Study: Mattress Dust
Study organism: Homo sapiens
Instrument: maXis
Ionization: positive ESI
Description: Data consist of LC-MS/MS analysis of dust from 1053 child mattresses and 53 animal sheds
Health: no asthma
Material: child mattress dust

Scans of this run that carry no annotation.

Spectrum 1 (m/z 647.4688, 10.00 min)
647.470 (999)
133.086 (19)

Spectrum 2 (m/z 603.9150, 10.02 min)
133.085 (999)
177.112 (913)
144.077 (706)
221.135 (526)
188.100 (483)
377.205 (483)
134.085 (448)
421.239 (403)
333.184 (399)
166.088 (392)

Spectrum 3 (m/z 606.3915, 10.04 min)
603.441 (999)
604.446 (799)
606.389 (189)
144.077 (27)
133.086 (26)
166.091 (23)
177.109 (19)

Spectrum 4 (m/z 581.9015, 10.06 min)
283.260 (999)
133.085 (219)
284.262 (197)
177.111 (170)
377.209 (108)
144.075 (85)
569.300 (80)
221.132 (78)
285.258 (78)
124.081 (69)

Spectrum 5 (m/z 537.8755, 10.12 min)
177.110 (999)
283.259 (905)
133.085 (749)
144.074 (635)
333.187 (401)
134.086 (332)
146.094 (314)
377.205 (309)
419.220 (291)
421.239 (289)

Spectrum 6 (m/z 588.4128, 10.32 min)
587.409 (999)
588.414 (346)
587.307 (35)

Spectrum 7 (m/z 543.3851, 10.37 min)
543.385 (999)

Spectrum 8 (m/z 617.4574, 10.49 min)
617.457 (999)

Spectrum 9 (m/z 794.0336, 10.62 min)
177.111 (999)
133.086 (498)
210.115 (489)
166.088 (356)
188.099 (342)
144.074 (341)
333.180 (214)
289.160 (195)
377.215 (192)
178.116 (188)

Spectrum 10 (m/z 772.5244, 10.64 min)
133.084 (999)
177.110 (614)
166.089 (383)
144.077 (348)
188.102 (220)
333.184 (206)
377.207 (201)
427.297 (157)
289.157 (147)
276.153 (131)

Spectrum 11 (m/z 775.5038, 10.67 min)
775.501 (999)
133.085 (162)
144.076 (159)
177.113 (154)
166.088 (134)
377.213 (105)
265.157 (98)
188.098 (95)
773.020 (94)

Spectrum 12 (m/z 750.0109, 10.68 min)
166.087 (999)
177.110 (914)
133.086 (871)
144.076 (582)
221.138 (357)
421.237 (338)
377.216 (326)
232.127 (300)
701.379 (226)
419.223 (204)

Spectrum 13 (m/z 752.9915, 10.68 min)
752.990 (999)
144.076 (151)
188.100 (107)
177.110 (105)
133.085 (98)
166.088 (97)
422.251 (59)
333.172 (56)
287.147 (51)
210.115 (49)

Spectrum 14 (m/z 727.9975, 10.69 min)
133.086 (999)
177.109 (774)
166.089 (605)
144.075 (415)
221.134 (365)
188.101 (326)
232.125 (233)
377.208 (222)
421.234 (207)
134.091 (197)

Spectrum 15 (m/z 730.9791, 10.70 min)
730.976 (999)
133.087 (120)
144.075 (116)
177.109 (101)
166.090 (84)
377.212 (84)
188.099 (83)
210.115 (37)
221.136 (37)
333.185 (34)

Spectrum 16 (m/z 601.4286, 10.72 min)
601.427 (999)
189.052 (412)
135.042 (315)
321.148 (127)
161.059 (94)
190.054 (81)
161.096 (60)
322.147 (47)

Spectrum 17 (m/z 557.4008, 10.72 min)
557.401 (999)
555.429 (40)

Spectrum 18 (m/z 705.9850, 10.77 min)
684.468 (999)
683.973 (855)
686.453 (808)
681.494 (612)
686.954 (568)
687.461 (507)
705.985 (467)
133.085 (434)
664.439 (395)
703.498 (381)

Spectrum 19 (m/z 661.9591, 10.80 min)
177.110 (999)
133.086 (843)
144.077 (773)
166.088 (468)
377.212 (415)
421.238 (385)
659.471 (271)
221.137 (264)
657.369 (258)
333.184 (245)

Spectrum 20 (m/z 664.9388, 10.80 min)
664.938 (999)
166.087 (68)
133.086 (66)
144.075 (61)
177.110 (56)
377.214 (56)
333.188 (45)
289.164 (36)
221.131 (26)
441.319 (26)

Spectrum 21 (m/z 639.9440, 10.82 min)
133.085 (999)
177.110 (742)
166.088 (648)
144.076 (482)
221.136 (359)
421.241 (359)
377.211 (349)
188.099 (276)
333.186 (254)
375.194 (209)

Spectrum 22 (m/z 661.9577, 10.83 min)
659.467 (999)
133.085 (805)
144.074 (727)
177.110 (640)
166.087 (508)
221.135 (411)
378.214 (284)
377.211 (275)
333.186 (253)
421.236 (216)

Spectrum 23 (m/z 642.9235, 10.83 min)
642.924 (999)
133.086 (84)
144.075 (73)
177.110 (52)
166.089 (52)
377.212 (33)
333.184 (32)
188.097 (29)
232.120 (25)
527.386 (24)

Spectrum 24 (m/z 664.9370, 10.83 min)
664.935 (999)
166.085 (128)
177.108 (90)
144.079 (60)
188.103 (48)
133.084 (46)

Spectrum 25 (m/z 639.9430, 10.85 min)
133.086 (999)
177.109 (857)
144.074 (779)
221.136 (470)
166.086 (439)
377.209 (312)
188.100 (227)
333.184 (216)
265.162 (215)
443.292 (211)

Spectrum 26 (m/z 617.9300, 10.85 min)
615.440 (999)
133.085 (714)
177.110 (534)
144.074 (432)
166.088 (259)
188.098 (218)
377.208 (200)
210.112 (164)
421.240 (150)
221.136 (137)

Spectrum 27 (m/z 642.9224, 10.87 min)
642.921 (999)
144.076 (72)
166.088 (54)
333.179 (50)
377.214 (48)
177.113 (43)
289.160 (38)
232.126 (35)
133.084 (31)

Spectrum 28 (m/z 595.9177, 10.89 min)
177.110 (999)
133.085 (949)
144.076 (625)
166.087 (452)
333.186 (320)
377.211 (260)
221.134 (239)
569.311 (239)
188.101 (218)
421.238 (212)

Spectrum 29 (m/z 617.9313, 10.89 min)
615.436 (999)
144.075 (619)
133.085 (530)
166.086 (477)
377.209 (450)
177.111 (435)
221.136 (352)
421.241 (330)
613.346 (277)
289.157 (259)

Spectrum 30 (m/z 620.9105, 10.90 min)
620.907 (999)
144.075 (105)
377.218 (67)
133.085 (66)

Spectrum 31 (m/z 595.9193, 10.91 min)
133.086 (999)
177.112 (862)
144.077 (659)
166.087 (508)
210.113 (489)
377.210 (380)
221.134 (354)
333.185 (279)
155.094 (242)
178.111 (216)

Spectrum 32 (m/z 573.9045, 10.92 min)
571.416 (999)
144.074 (739)
166.090 (713)
133.085 (683)
177.112 (497)
569.309 (484)
289.157 (424)
377.213 (358)
421.240 (330)
175.091 (294)

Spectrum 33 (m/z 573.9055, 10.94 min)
177.110 (999)
133.085 (754)
571.416 (667)
166.088 (638)
377.213 (561)
144.075 (540)
188.100 (453)
569.316 (291)
331.169 (251)
463.253 (233)

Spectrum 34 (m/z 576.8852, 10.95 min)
576.885 (999)
144.076 (111)
377.208 (70)
333.180 (69)
133.085 (64)
177.109 (64)
166.093 (56)
523.272 (52)
569.313 (47)

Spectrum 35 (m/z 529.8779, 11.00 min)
133.085 (999)
144.076 (637)
527.390 (608)
377.213 (532)
421.231 (385)
177.106 (342)
481.252 (265)
117.094 (249)
166.088 (241)
210.112 (223)

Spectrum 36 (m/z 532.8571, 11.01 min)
532.857 (999)
177.110 (132)
133.084 (109)
525.294 (90)
166.088 (69)

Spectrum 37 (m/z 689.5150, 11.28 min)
689.513 (999)
687.480 (43)

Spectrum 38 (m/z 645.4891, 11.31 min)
645.490 (999)
643.470 (30)

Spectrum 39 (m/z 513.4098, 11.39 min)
513.410 (999)
511.383 (8)

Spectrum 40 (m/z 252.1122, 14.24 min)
176.141 (999)
252.112 (623)
134.096 (228)
133.086 (148)
146.096 (129)
160.109 (125)
177.142 (104)
145.084 (94)
144.079 (85)
158.094 (79)
